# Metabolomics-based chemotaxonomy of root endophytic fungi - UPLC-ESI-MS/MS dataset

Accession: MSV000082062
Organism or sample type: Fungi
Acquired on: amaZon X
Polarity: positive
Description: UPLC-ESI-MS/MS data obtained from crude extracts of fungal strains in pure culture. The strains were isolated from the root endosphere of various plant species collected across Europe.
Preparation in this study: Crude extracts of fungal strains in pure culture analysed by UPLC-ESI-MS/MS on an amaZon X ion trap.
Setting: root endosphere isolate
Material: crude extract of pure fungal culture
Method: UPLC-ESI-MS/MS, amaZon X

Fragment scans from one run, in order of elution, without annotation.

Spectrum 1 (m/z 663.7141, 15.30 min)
495.275 : 30; 496.294 : 24; 497.294 : 4; 551.314 : 92; 552.265 : 40; 553.275 : 4; 607.298 : 100; 608.330 : 33

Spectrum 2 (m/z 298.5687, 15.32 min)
132.991 : 28; 150.115 : 23; 162.989 : 8; 174.989 : 13; 180.013 : 65; 184.803 : 41; 193.053 : 13; 195.043 : 3; 211.241 : 55; 237.756 : 20; 253.049 : 63; 254.991 : 46; 263.094 : 24; 268.147 : 42; 269.240 : 15; 270.270 : 12; 279.186 : 68; 279.799 : 62; 280.086 : 100; 280.724 : 36; 281.093 : 90

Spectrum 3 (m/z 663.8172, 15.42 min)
495.269 : 28; 496.298 : 19; 497.271 : 4; 551.277 : 85; 552.282 : 33; 553.360 : 7; 607.309 : 100; 608.276 : 27; 609.338 : 3

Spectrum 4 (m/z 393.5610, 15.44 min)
155.074 : 3; 171.112 : 4; 197.033 : 2; 199.070 : 9; 211.159 : 7; 212.146 : 3; 213.090 : 5; 215.154 : 3; 223.145 : 3; 227.016 : 3; 241.120 : 3; 249.142 : 2; 251.151 : 10; 253.134 : 4; 254.085 : 2; 265.168 : 5; 267.130 : 22; 268.162 : 100; 269.165 : 45; 270.025 : 4; 283.213 : 5; 291.168 : 4; 295.237 : 3; 309.228 : 4; 323.238 : 3; 335.204 : 15; 336.185 : 4; 375.284 : 3

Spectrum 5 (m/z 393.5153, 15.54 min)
171.043 : 2; 173.083 : 3; 187.040 : 2; 195.068 : 6; 199.115 : 10; 211.139 : 5; 213.167 : 2; 215.073 : 2; 225.161 : 4; 227.092 : 4; 241.104 : 3; 249.227 : 3; 251.199 : 7; 252.096 : 2; 253.168 : 3; 265.182 : 4; 267.140 : 21; 268.150 : 100; 269.146 : 38; 270.157 : 3; 291.131 : 3; 309.220 : 4; 335.228 : 9; 336.255 : 3; 375.291 : 8; 377.221 : 28

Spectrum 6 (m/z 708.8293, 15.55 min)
510.483 : 3; 551.278 : 3; 552.332 : 5; 607.355 : 30; 608.324 : 19; 609.320 : 2; 663.392 : 100; 663.903 : 3; 664.345 : 45; 665.371 : 3

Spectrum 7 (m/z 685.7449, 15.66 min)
307.346 : 26; 351.149 : 14; 355.053 : 24; 356.023 : 21; 375.040 : 20; 405.370 : 15; 413.246 : 21; 429.045 : 100; 430.000 : 59; 441.182 : 16; 507.099 : 14; 514.210 : 13; 515.364 : 19; 541.712 : 16; 611.441 : 16; 629.897 : 13; 631.330 : 16; 635.303 : 19; 640.203 : 13; 644.429 : 12; 666.490 : 23; 666.865 : 14; 667.243 : 26; 667.677 : 12; 668.181 : 21; 668.417 : 31; 669.245 : 15; 669.409 : 13

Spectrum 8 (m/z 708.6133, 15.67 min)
323.308 : 3; 551.260 : 3; 552.273 : 4; 607.341 : 37; 608.373 : 16; 663.412 : 100; 664.369 : 40; 689.406 : 3; 691.485 : 3

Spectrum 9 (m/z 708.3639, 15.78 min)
233.131 : 3; 323.301 : 25; 324.316 : 7; 363.337 : 3; 381.315 : 6; 551.309 : 6; 552.282 : 5; 587.395 : 4; 607.321 : 46; 608.330 : 20; 663.377 : 100; 663.819 : 2; 664.375 : 35; 688.447 : 4; 689.363 : 23; 690.292 : 15; 691.316 : 3

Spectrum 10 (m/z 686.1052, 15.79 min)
268.872 : 12; 299.245 : 11; 307.253 : 16; 310.060 : 15; 341.309 : 10; 355.026 : 25; 360.094 : 14; 371.188 : 30; 372.184 : 16; 387.250 : 12; 410.334 : 9; 428.422 : 15; 429.049 : 100; 429.329 : 44; 430.105 : 23; 431.015 : 19; 459.195 : 11; 515.341 : 10; 556.335 : 11; 557.318 : 9; 564.461 : 9; 625.437 : 14; 649.255 : 11; 667.141 : 19; 667.383 : 36; 667.595 : 13; 668.520 : 31; 669.313 : 35

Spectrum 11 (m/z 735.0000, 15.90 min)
236.138 : 25; 237.158 : 2; 369.144 : 2; 456.357 : 100; 457.359 : 29; 458.267 : 3; 474.346 : 57; 475.374 : 17; 476.402 : 2; 478.309 : 59; 479.338 : 18; 480.415 : 3; 496.309 : 21; 497.336 : 5

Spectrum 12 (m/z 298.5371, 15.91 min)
101.022 : 56; 133.021 : 20; 145.079 : 29; 157.178 : 49; 171.084 : 38; 173.148 : 34; 179.904 : 45; 180.184 : 43; 183.053 : 32; 201.020 : 16; 202.051 : 16; 209.146 : 21; 223.053 : 46; 239.228 : 90; 240.959 : 16; 243.209 : 18; 251.054 : 94; 253.022 : 71; 261.116 : 37; 266.273 : 15; 267.114 : 19; 268.242 : 42; 269.210 : 28; 278.793 : 58; 279.234 : 100; 280.051 : 65; 280.313 : 38; 281.058 : 61

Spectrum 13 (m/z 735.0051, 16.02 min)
236.134 : 18; 412.397 : 2; 456.367 : 100; 457.398 : 28; 474.336 : 45; 475.374 : 12; 476.387 : 5; 478.309 : 49; 479.374 : 13; 480.263 : 4; 496.315 : 16; 497.305 : 4

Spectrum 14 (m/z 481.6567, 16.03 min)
177.204 : 5; 226.220 : 2; 283.126 : 66; 284.134 : 6; 325.184 : 12; 326.090 : 2; 355.208 : 72; 356.146 : 17; 357.214 : 3; 399.123 : 3; 435.304 : 2; 437.436 : 2; 453.226 : 4; 463.322 : 16; 464.021 : 2; 464.690 : 8; 465.325 : 100; 466.281 : 21; 471.669 : 2

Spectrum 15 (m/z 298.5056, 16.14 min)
118.991 : 20; 129.107 : 13; 132.990 : 35; 157.087 : 36; 159.022 : 31; 173.178 : 39; 175.080 : 24; 182.990 : 29; 184.021 : 8; 199.022 : 28; 206.865 : 13; 209.207 : 9; 214.929 : 16; 219.116 : 59; 226.272 : 23; 227.084 : 31; 228.959 : 22; 253.114 : 12; 254.274 : 33; 269.209 : 64; 270.303 : 23; 278.184 : 24; 279.223 : 100; 279.804 : 36; 280.187 : 91; 280.713 : 14; 282.303 : 31; 296.240 : 17

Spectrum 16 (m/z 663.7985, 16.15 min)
269.263 : 2; 283.302 : 3; 297.322 : 8; 406.739 : 2; 407.071 : 2; 495.245 : 23; 496.256 : 23; 497.229 : 3; 543.384 : 6; 551.291 : 84; 552.274 : 37; 553.340 : 7; 553.857 : 2; 607.326 : 100; 608.291 : 30; 647.308 : 3; 651.105 : 6

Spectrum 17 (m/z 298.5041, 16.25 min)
101.115 : 22; 133.035 : 3; 144.115 : 25; 147.084 : 28; 163.147 : 24; 165.116 : 57; 180.050 : 62; 191.241 : 17; 215.178 : 9; 235.022 : 70; 242.209 : 21; 251.053 : 51; 252.054 : 5; 252.778 : 57; 253.052 : 77; 255.021 : 21; 263.050 : 38; 265.209 : 35; 268.145 : 9; 270.330 : 3; 271.240 : 16; 279.150 : 15; 280.023 : 100; 281.128 : 95; 282.241 : 20

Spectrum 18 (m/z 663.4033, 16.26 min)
233.143 : 5; 269.250 : 3; 290.978 : 3; 369.433 : 3; 426.287 : 3; 431.773 : 3; 444.717 : 3; 447.215 : 4; 464.393 : 3; 490.326 : 3; 495.251 : 28; 496.288 : 18; 505.315 : 7; 511.272 : 3; 517.241 : 3; 541.284 : 3; 543.447 : 5; 549.262 : 3; 551.288 : 95; 551.885 : 5; 552.299 : 36; 553.293 : 3; 563.386 : 3; 607.312 : 100; 608.343 : 34; 627.679 : 5; 635.243 : 3; 650.933 : 14

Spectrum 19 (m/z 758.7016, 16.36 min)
266.983 : 39; 267.911 : 6; 268.946 : 24; 283.007 : 21; 283.999 : 5; 284.992 : 9; 298.997 : 42; 300.041 : 14; 300.922 : 12; 301.934 : 8; 302.368 : 6; 304.237 : 8; 304.932 : 6; 323.952 : 13; 324.339 : 23; 324.984 : 11; 325.393 : 5; 355.049 : 38; 356.001 : 9; 357.024 : 5; 362.289 : 5; 414.986 : 57; 415.999 : 11; 429.035 : 100; 430.076 : 20; 431.049 : 9; 502.981 : 78; 504.019 : 21

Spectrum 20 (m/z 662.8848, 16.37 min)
233.073 : 6; 234.057 : 2; 278.209 : 4; 290.148 : 4; 291.179 : 7; 309.175 : 3; 396.995 : 3; 405.366 : 4; 418.116 : 3; 424.928 : 3; 461.077 : 3; 482.068 : 5; 483.221 : 3; 495.248 : 30; 496.268 : 17; 498.329 : 3; 522.959 : 3; 543.328 : 5; 551.275 : 100; 552.276 : 25; 560.356 : 2; 598.370 : 5; 606.272 : 3; 607.314 : 60; 608.305 : 15; 621.241 : 3; 650.658 : 3; 651.275 : 4

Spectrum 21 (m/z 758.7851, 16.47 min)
266.980 : 40; 268.008 : 9; 268.934 : 26; 270.939 : 8; 283.011 : 19; 283.942 : 6; 284.997 : 6; 298.939 : 36; 299.982 : 18; 301.030 : 10; 301.756 : 11; 323.927 : 24; 324.314 : 25; 324.920 : 21; 355.024 : 35; 358.982 : 10; 375.157 : 10; 377.415 : 7; 414.981 : 46; 415.982 : 18; 416.936 : 7; 429.024 : 100; 430.012 : 31; 431.108 : 9; 502.385 : 14; 502.960 : 78; 504.033 : 20; 505.043 : 10

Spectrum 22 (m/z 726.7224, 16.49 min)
413.342 : 3; 543.328 : 5; 545.351 : 2; 547.350 : 3; 561.254 : 11; 663.345 : 6; 681.428 : 100; 682.366 : 32

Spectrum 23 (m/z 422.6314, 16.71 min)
134.115 : 23; 135.114 : 3; 148.096 : 10; 239.092 : 7; 296.221 : 7; 322.229 : 10; 323.303 : 3; 336.268 : 100; 337.238 : 38; 338.232 : 3; 350.287 : 12; 351.371 : 9; 352.277 : 2; 364.430 : 2; 377.292 : 4; 378.206 : 3; 405.305 : 21; 406.322 : 5; 407.201 : 8

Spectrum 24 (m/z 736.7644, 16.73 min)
236.083 : 4; 259.314 : 9; 263.295 : 3; 276.282 : 20; 277.263 : 4; 280.269 : 16; 294.326 : 6; 376.376 : 4; 394.311 : 4; 456.384 : 35; 457.372 : 10; 474.378 : 10; 475.323 : 3; 480.413 : 14; 498.347 : 3; 510.546 : 9; 511.528 : 3; 526.525 : 3; 538.485 : 100; 539.450 : 39; 540.467 : 4; 556.496 : 59; 557.463 : 13; 558.534 : 22; 559.481 : 6; 574.465 : 33; 575.396 : 10; 718.638 : 4

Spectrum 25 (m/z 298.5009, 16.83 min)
149.080 : 10; 152.865 : 24; 175.146 : 24; 177.052 : 29; 180.147 : 45; 184.217 : 24; 194.805 : 23; 213.209 : 100; 214.115 : 57; 238.209 : 43; 239.241 : 26; 244.053 : 73; 262.147 : 31; 268.303 : 34; 273.699 : 3; 278.302 : 9; 279.193 : 76; 280.167 : 94; 281.084 : 33

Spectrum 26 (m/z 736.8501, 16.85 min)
236.162 : 19; 237.128 : 5; 259.245 : 4; 276.288 : 7; 280.249 : 7; 369.269 : 4; 370.269 : 2; 456.359 : 100; 457.321 : 31; 458.250 : 3; 474.351 : 54; 475.425 : 12; 476.364 : 4; 480.392 : 54; 481.331 : 12; 498.340 : 19; 499.436 : 4; 511.500 : 3; 538.451 : 35; 539.477 : 14; 540.623 : 3; 556.459 : 25; 557.464 : 5; 558.493 : 7; 574.366 : 8; 574.553 : 5; 575.388 : 4; 719.554 : 3

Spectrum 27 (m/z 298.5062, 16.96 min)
123.113 : 19; 125.147 : 48; 156.052 : 14; 177.053 : 45; 179.897 : 45; 185.147 : 31; 186.866 : 73; 187.058 : 49; 197.115 : 31; 219.116 : 45; 221.147 : 18; 233.272 : 19; 237.026 : 11; 238.022 : 66; 243.178 : 60; 251.115 : 15; 252.833 : 65; 254.178 : 24; 255.116 : 25; 260.133 : 17; 261.178 : 38; 262.022 : 35; 268.272 : 30; 279.178 : 100; 279.897 : 15; 280.113 : 57; 280.267 : 12; 281.085 : 26

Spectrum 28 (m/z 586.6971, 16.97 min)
474.296 : 63; 475.298 : 23; 476.302 : 6; 530.345 : 100; 531.292 : 27; 532.394 : 5

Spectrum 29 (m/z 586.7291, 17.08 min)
281.206 : 4; 283.258 : 7; 361.365 : 3; 371.234 : 4; 372.128 : 3; 474.323 : 59; 475.327 : 27; 476.305 : 7; 530.337 : 100; 531.338 : 20; 532.331 : 2; 568.354 : 4; 569.393 : 3; 570.308 : 4

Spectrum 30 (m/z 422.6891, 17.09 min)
133.024 : 7; 134.112 : 6; 148.108 : 13; 177.061 : 4; 195.094 : 14; 239.100 : 32; 240.178 : 4; 251.242 : 4; 293.138 : 5; 321.129 : 6; 322.238 : 12; 323.280 : 5; 336.284 : 96; 337.211 : 27; 338.310 : 5; 340.296 : 4; 341.222 : 5; 350.314 : 14; 351.258 : 5; 363.140 : 5; 370.279 : 4; 376.828 : 4; 377.292 : 31; 378.336 : 8; 404.344 : 6; 405.281 : 100; 406.112 : 10; 406.363 : 9
